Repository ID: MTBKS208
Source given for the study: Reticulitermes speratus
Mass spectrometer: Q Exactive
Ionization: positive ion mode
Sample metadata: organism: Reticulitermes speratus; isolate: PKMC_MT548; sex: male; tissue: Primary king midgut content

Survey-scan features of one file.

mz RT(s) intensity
294.8671 2172 2.9e4
563.4653 2172 2.5e4
293.8840 2172 2.3e4
336.8434 2172 2.2e4
558.5095 2174 2.8e4
622.5411 2176 3.9e4
768.6344 2176 3.4e4
794.6110 2176 2.4e4
278.8928 2176 2.3e4
794.3260 2176 2.1e4
890.6393 2176 2.1e4
770.5108 2177 6.4e4
295.1496 2177 2.6e4
342.9623 2177 2.3e4
617.4551 2177 2.3e4
666.5671 2179 2.5e4
447.1175 2180 2.6e4
388.3422 2180 2.4e4
555.3540 2180 2.3e4
500.4679 2182 2.2e4
702.5423 2184 7.9e4
554.5508 2184 2.5e4
251.0468 2184 2.3e4
770.6063 2184 2.3e4
273.0620 2184 2.2e4
449.3604 2186 2.5e4
758.5702 2189 8.2e4
618.5673 2189 2.7e4
401.7636 2189 2.5e4
796.6222 2189 2.4e4
528.4993 2191 9.0e4
432.2804 2191 2.6e4
827.5747 2191 2.4e4
784.5837 2193 4.0e4
584.5612 2193 3.8e4
622.5405 2193 3.6e4
330.9661 2193 3.1e4
800.5576 2193 2.8e4
643.4706 2195 2.6e4
415.1751 2195 2.1e4
523.4719 2196 3.0e4
701.5740 2196 2.5e4
338.0088 2196 2.3e4
794.6106 2196 2.2e4
588.5328 2198 5.6e4
750.5411 2198 2.4e4
721.5022 2198 2.4e4
658.5102 2200 3.2e4
565.3626 2200 2.2e4
752.5594 2201 8.5e4
304.2628 2201 3.5e4
578.5510 2201 3.4e4
714.5883 2203 7.6e4
634.5176 2203 7.2e4
500.4676 2203 6.9e4
618.5434 2203 6.6e4
505.4234 2203 4.1e4
483.4410 2203 3.9e4
735.5172 2203 3.6e4
521.3971 2205 5.4e4
719.5438 2205 2.8e4
302.9335 2205 2.5e4
784.4903 2205 2.2e4
894.5608 2207 7.6e4
910.5266 2207 6.4e4
888.5427 2207 5.3e4
413.7855 2207 4.8e4
940.5568 2207 3.1e4
670.5618 2207 3.0e4
756.6350 2207 3.0e4
225.1485 2207 2.4e4
330.9767 2207 2.3e4
345.0181 2207 2.3e4
960.5955 2207 2.2e4
468.8061 2207 2.2e4
872.5720 2209 6.5e4
947.5916 2209 6.1e4
926.4974 2209 3.7e4
724.6094 2209 3.7e4
890.5432 2209 3.0e4
725.6125 2209 2.9e4
304.2715 2209 2.7e4
653.4154 2209 2.7e4
373.9630 2209 2.6e4
238.9071 2209 2.4e4
345.1310 2209 2.2e4
878.5859 2211 7.7e4
392.9939 2211 3.4e4
493.4617 2211 3.1e4
336.0080 2211 2.7e4
320.2068 2211 2.5e4
226.0120 2211 2.1e4
584.5614 2213 5.3e4
658.5103 2213 4.0e4
816.6388 2213 3.1e4
222.1700 2213 2.8e4
226.1590 2213 2.4e4
355.2843 2213 2.3e4
812.5113 2215 3.5e4
287.0890 2215 2.6e4
